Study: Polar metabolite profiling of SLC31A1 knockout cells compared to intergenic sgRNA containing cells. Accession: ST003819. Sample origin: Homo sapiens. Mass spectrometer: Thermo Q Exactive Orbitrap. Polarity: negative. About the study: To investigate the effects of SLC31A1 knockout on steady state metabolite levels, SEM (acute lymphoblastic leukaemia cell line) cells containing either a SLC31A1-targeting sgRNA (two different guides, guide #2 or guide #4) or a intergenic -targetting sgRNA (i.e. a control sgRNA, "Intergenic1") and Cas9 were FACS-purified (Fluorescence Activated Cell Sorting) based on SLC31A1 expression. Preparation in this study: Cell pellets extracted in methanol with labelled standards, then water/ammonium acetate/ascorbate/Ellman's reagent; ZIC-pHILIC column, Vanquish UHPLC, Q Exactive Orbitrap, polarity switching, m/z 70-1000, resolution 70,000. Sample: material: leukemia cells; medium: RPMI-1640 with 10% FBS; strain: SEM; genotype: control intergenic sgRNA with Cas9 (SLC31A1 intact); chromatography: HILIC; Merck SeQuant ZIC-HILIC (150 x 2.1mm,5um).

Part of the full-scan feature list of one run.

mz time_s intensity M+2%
179.035 430 7.7e5 -
223.025 430 3.8e5 -
167.989 430 2.1e5 -
263.017 430 1.8e5 -
437.057 430 1.5e5 -
483.077 430 1.5e5 -
680.976 430 1.1e5 -
215.056 430 1.1e5 -
192.051 431 3.5e5 -
365.009 431 3.3e5 -
257.030 431 2.7e5 -
133.014 431 2.4e5 -
263.997 431 2.2e5 -
273.025 431 1.9e5 -
361.023 431 1.8e5 -
658.991 431 1.4e5 -
637.010 431 1.1e5 -
205.160 431 8.9e4 -
163.113 433 2.3e5 -
198.049 433 1.9e5 -
167.058 433 1.4e5 -
139.040 433 1.1e5 -
671.014 433 9.9e4 -
204.051 434 3.2e5 -
136.994 434 2.6e5 -
151.026 434 1.9e5 -
154.963 434 1.6e5 -
108.003 435 3.3e5 -
120.999 435 3.2e5 -
306.971 435 1.4e5 -
131.035 435 1.2e5 -
170.997 435 1.2e5 -
417.950 435 1.2e5 -
195.030 435 1.1e5 -
256.046 435 9.5e4 -
106.996 436 1.4e6 -
586.993 436 1.0e6 12
85.029 436 2.6e5 -
427.958 436 2.1e5 -
147.020 436 1.2e5 -
338.958 436 1.0e5 -
371.975 436 9.9e4 -
245.015 436 9.5e4 -
294.993 437 3.0e5 -
271.046 437 2.3e5 -
351.978 437 1.0e5 -
215.067 437 9.3e4 -
456.940 437 9.2e4 -
345.047 437 8.9e4 -
372.971 438 4.6e5 -
629.005 438 3.4e5 -
245.030 438 1.4e5 -
145.051 438 1.1e5 -
132.030 438 1.0e5 -
323.062 439 9.7e5 -
197.977 439 5.1e5 -
319.067 439 4.1e5 -
162.041 439 3.7e5 -
263.041 439 3.5e5 -
461.903 439 2.3e5 -
243.031 439 2.2e5 -
343.068 439 1.6e5 -
287.923 439 1.1e5 -
153.947 439 1.1e5 -
274.057 439 8.8e4 -
152.996 441 8.3e5 -
171.041 441 5.5e5 -
459.905 441 3.6e5 -
197.913 441 2.5e5 -
203.056 441 1.4e5 -
462.895 441 1.0e5 -
548.967 442 2.8e5 -
311.041 442 2.7e5 -
201.004 442 1.5e5 -
378.076 442 1.4e5 -
206.030 442 1.4e5 -
157.014 442 1.3e5 -
245.039 443 1.4e6 6
298.003 443 6.7e5 -
331.067 443 4.2e5 -
391.089 443 4.1e5 -
80.965 443 4.0e5 -
187.098 443 3.0e5 -
104.035 443 2.1e5 -
237.062 443 1.5e5 -
253.035 443 1.2e5 -
149.997 443 1.0e5 -
176.020 443 9.8e4 -
460.900 444 1.0e6 -
198.986 444 4.6e5 -
701.028 444 2.0e5 -
219.968 444 1.8e5 -
373.077 444 9.6e4 -
169.014 444 9.4e4 -
389.996 444 9.0e4 -
120.070 445 1.2e6 -
377.073 445 6.9e5 -
361.078 445 1.6e5 -
239.140 445 1.6e5 -
315.072 445 1.5e5 -
155.035 445 1.1e5 -
381.973 445 9.7e4 -
191.056 445 9.2e4 -
244.024 445 9.1e4 -
287.041 446 4.8e5 -
182.046 446 3.5e5 -
199.025 446 3.3e5 -
197.999 446 2.0e5 -
355.001 446 2.0e5 -
395.007 446 1.5e5 -
198.038 446 9.3e4 -
139.999 448 3.3e5 -
219.051 448 3.3e5 -
153.992 448 2.2e5 -
187.025 449 3.8e5 -
154.947 449 2.6e5 -
175.025 449 1.8e5 -
487.003 449 9.6e4 -
154.003 450 1.9e5 -
336.899 450 1.5e5 -
231.051 451 7.7e5 -
113.024 451 1.5e5 -
163.061 451 1.4e5 -
347.062 451 1.1e5 -
232.925 451 1.1e5 -
247.046 452 3.1e5 -
198.062 452 2.6e5 -
151.061 452 2.5e5 -
395.175 452 2.4e5 -
299.041 452 1.3e5 -
283.046 452 1.2e5 -
294.179 452 1.1e5 -
166.054 453 1.5e6 -
76.970 453 8.6e5 -
293.051 453 8.4e5 -
275.041 453 8.4e5 -
197.996 453 5.3e5 -
172.958 453 4.9e5 -
359.062 453 4.8e5 -
197.995 453 4.6e5 -
194.906 453 2.7e5 -
394.762 453 2.4e5 -
159.030 453 2.1e5 -
258.921 453 2.0e5 -
197.915 453 1.9e5 -
343.967 453 1.6e5 -
199.978 453 1.5e5 -
550.919 453 1.4e5 -
784.155 453 1.4e5 -
169.988 453 1.4e5 -
173.957 453 1.2e5 -
154.048 453 1.0e5 -
272.883 453 9.8e4 -
233.067 453 8.8e4 -
119.035 454 7.8e5 -
197.978 454 5.3e5 -
289.056 454 4.0e5 -
153.019 454 2.4e5 -
656.891 454 1.5e5 -
143.035 454 1.4e5 -
349.078 454 1.2e5 -
240.051 454 1.2e5 -
153.946 454 1.1e5 -
328.068 454 9.9e4 -
106.996 456 1.5e6 -
108.003 456 3.8e5 -
259.046 456 2.7e5 -
212.076 456 2.0e5 -
419.064 456 1.4e5 -
108.992 456 1.2e5 -
657.035 456 1.1e5 -
299.965 456 1.0e5 -
163.025 457 1.4e6 -
249.042 457 4.9e5 -
291.072 457 4.4e5 -
265.073 457 2.3e5 -
189.091 457 2.2e5 -
258.062 457 1.8e5 -
248.046 457 1.2e5 -
180.067 458 1.3e6 -
185.057 458 5.7e5 -
214.036 458 4.1e5 -
105.015 458 4.1e5 -
104.990 458 2.0e5 -
276.042 458 1.8e5 -
291.053 458 1.7e5 -
186.087 458 1.7e5 -
101.004 458 1.6e5 -
265.056 458 1.5e5 -
164.035 458 1.1e5 -
183.030 458 9.8e4 -
277.037 459 7.8e5 -
304.981 459 5.4e5 -
95.980 459 4.6e5 -
207.997 459 4.4e5 -
105.049 459 3.3e5 -
189.021 459 2.9e5 -
531.967 459 2.3e5 -
275.021 459 2.0e5 -
375.074 459 1.9e5 -
